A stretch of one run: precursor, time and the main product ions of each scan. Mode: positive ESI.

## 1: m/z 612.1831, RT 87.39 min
strong (>30%): 357.0946 356.1106 355.0983
medium (5-30%): 595.4749 594.6152 579.2558 373.1858 281.0642
weak (<5%): 593.6946 372.2096 371.0979 283.1554 221.1093

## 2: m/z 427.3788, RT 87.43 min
strong (>30%): 315.3066 269.2602 185.1382
medium (5-30%): 410.4680 409.4009 367.3392 297.2994 287.3444 203.1385 129.0503
weak (<5%): 369.4360 353.4149 339.2639 295.3663 111.1321

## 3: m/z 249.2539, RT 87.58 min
strong (>30%): 132.1382 118.1227

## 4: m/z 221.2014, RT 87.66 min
strong (>30%): 221.2011
weak (<5%): 193.1216 192.1624 179.1066 165.0551 160.9268 151.1226 137.0595

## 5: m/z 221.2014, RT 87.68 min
strong (>30%): 203.1767
medium (5-30%): 193.1350 185.1691 179.1822 175.0759 165.1929 163.1794 149.1548 145.1653 125.1659 109.1051 100.0672
weak (<5%): 204.1250 162.0416 147.1878 123.0891

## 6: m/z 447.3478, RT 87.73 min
strong (>30%): 289.0737 141.0715
medium (5-30%): 431.1327 307.2100 99.0949 85.1142
weak (<5%): 429.4749 148.9962

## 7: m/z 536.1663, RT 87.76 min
strong (>30%): 415.0364 299.0617 281.0511 149.0448
medium (5-30%): 476.8699 417.8570 359.0284 344.9762 341.0178 239.0946 223.0635 221.0841 167.0554
weak (<5%): 326.9655 320.9192 225.0429

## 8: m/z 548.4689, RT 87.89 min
strong (>30%): 530.8898 429.5233 363.8521 312.7957 296.3377 261.0556 248.2969 157.0914 143.8829 120.9956 111.0135

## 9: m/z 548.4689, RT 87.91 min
strong (>30%): 531.3780 530.4786 488.3643 475.4485
medium (5-30%): 540.0735 532.0495 529.5963 513.5911 504.3490 489.4653 474.2590 471.3790 463.4557 461.3057 459.4260 450.3890 417.3047 399.2588 388.4315 378.9472 362.4241 361.2729

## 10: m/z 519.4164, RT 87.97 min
strong (>30%): 501.5562
medium (5-30%): 503.2704 502.4740 483.4138 474.0597 461.4090 460.4113 459.3664 445.4116 387.3383 281.1441 237.1470 221.1718
weak (<5%): 484.6825 463.4781 462.2603 431.3670 427.4261 359.3976 313.2905 271.1921 267.1888

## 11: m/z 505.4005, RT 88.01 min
strong (>30%): 487.5377
medium (5-30%): 497.0294 488.4376 447.4183 445.4583 431.3457 417.2473 403.4639 283.1675 281.1967
weak (<5%): 489.2683 460.8540 443.3528 429.4715 411.2988 373.2789 361.1785 317.2621 253.2580

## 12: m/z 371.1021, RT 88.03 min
strong (>30%): 355.0696 285.0096
medium (5-30%): 352.3927 299.0606 266.9983
weak (<5%): 281.0511 149.0443 133.0859

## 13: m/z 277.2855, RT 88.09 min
strong (>30%): 146.1368 132.1136
medium (5-30%): 259.2637
weak (<5%): 235.2903 221.1781 203.1352

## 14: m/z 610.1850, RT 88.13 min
strong (>30%): 355.0699
medium (5-30%): 591.6631 418.9958 415.0369 400.9849 353.3976 299.0618 285.0097 281.0511 239.0948 221.0842 167.0554 149.0449
weak (<5%): 352.3935 344.9766 297.3346 296.3309 225.0429

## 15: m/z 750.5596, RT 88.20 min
strong (>30%): 733.8445 732.6815 692.6083 690.8685 626.8250 364.3718 361.4010
medium (5-30%): 731.9664 715.4940 714.8064 706.7314 693.5354 676.8939 674.6971 665.5710 663.7981 662.6704 601.5362 579.3745 520.1105 513.6102 390.3842

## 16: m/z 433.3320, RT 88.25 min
strong (>30%): 98.9842
medium (5-30%): 210.9497 208.9528
weak (<5%): 322.9159 320.9192 212.9465

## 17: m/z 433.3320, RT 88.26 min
strong (>30%): 322.9562 320.9553
medium (5-30%): 416.3399 415.3693 322.0046 319.0039 307.2775 293.1933 289.1384 275.1703 210.9143 209.0310 141.1498 127.1013
weak (<5%): 323.8813

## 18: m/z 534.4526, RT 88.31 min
strong (>30%): 492.8802 474.8725
medium (5-30%): 534.4556 493.8819 475.8759 433.8661 431.8534 417.6651 415.8578 387.7990 372.1530 347.9218 322.9144 317.9105 304.8968 199.1052 191.0789 185.9451 133.0857 106.9769 104.9803

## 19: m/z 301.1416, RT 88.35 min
strong (>30%): 283.2324 240.2675
medium (5-30%): 284.3307 273.2901 271.1356 266.2653 259.2995 213.1395 200.9454 193.2485 150.9878 123.1263
weak (<5%): 217.2729 216.2096 209.1491 205.2294 197.0894 188.0065 167.1713 163.1797

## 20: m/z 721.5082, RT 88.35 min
strong (>30%): 184.0730
medium (5-30%): 555.7668 511.8199 478.4454 442.1592 341.8460 301.0826 205.2379 197.0771 189.0284 174.0489 123.0421 106.9741

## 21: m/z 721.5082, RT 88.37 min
strong (>30%): 704.6979 703.8212 703.0612 661.6362
medium (5-30%): 686.7435 685.7544 677.6171 663.6257 662.5146 660.6890 647.5748 645.6543 636.3744 620.5931 606.1395 595.3640 589.4197 580.8771 549.6266 535.4901 533.6421 184.1975

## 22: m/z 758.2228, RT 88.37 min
strong (>30%): 359.0284 344.9760 341.0177 299.0617 281.0511 225.0428 221.0841 184.0732 149.0448
medium (5-30%): 415.0367 355.0695 326.9659 285.0092 239.0948 167.0554
weak (<5%): 429.0903 418.9922 400.9873 324.9867 223.0638 124.9998

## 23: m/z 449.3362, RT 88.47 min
strong (>30%): 431.3769 291.2258 290.2927 141.1314
medium (5-30%): 433.2227 407.4219 392.4602 391.4014 389.4384 388.7593 309.2700 308.3019 307.3598 288.7066
weak (<5%): 412.3549 406.3129 390.3156 387.2170 375.3437 365.3487 321.3821 303.2738

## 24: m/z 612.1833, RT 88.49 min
strong (>30%): 357.0671 356.0699 355.0695
medium (5-30%): 420.9926 417.0341 402.9825 301.0585 300.0619 299.0614 287.0063 286.0094 285.0092 283.0484 281.0506 241.0911 240.0952 239.0945 223.0805 222.0845 221.0840 167.0552 149.0447

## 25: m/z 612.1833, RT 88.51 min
strong (>30%): 357.1630 356.1594 355.1701
medium (5-30%): 595.5858 594.7476 579.3026
weak (<5%): 593.7311 527.4319 373.2208 283.1388 281.1950 221.2191

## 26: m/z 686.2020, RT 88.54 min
strong (>30%): 431.0864 361.0260 360.0283 359.0282 357.0675 355.0691 343.0164 341.0174 239.0943 225.0427 221.0838 149.0448
medium (5-30%): 554.6121 430.0884 429.0885 356.0691 342.0183 301.0584 299.0617 287.0066 285.0099 223.0782

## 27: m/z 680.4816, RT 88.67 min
strong (>30%): 663.5539 662.5572 624.5775
medium (5-30%): 671.7581 664.1868 649.9475 645.7333 644.5840 642.8031 623.6059 622.8265 621.7413 620.7109 607.5096 598.4493 596.3687 595.5714 593.7757 592.9534 560.6159 530.5064 324.7422

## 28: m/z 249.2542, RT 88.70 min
strong (>30%): 132.1382 118.1227

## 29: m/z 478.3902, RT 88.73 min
strong (>30%): 419.8525 360.8389 322.9143
medium (5-30%): 304.9052 263.8998
weak (<5%): 437.8647 418.8593 281.9105 123.1168

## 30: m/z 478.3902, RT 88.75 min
strong (>30%): 461.4289 460.4954
medium (5-30%): 459.8424 447.9715 443.4083 442.4435 434.6601 433.3579 421.3902 420.4518 418.4377 407.2269 404.3359 403.4401 393.9566 360.9242 353.2422 347.2891 136.8670
weak (<5%): 462.5105 450.5344 294.2278

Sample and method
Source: Homo sapiens
Instrument: LTQ Orbitrap Velos
Preparation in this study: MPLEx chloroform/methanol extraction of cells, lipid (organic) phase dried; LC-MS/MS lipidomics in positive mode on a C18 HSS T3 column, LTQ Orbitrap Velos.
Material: primary lung fibroblasts
Time: 12 h
Treatment: mock infection (control)
Method: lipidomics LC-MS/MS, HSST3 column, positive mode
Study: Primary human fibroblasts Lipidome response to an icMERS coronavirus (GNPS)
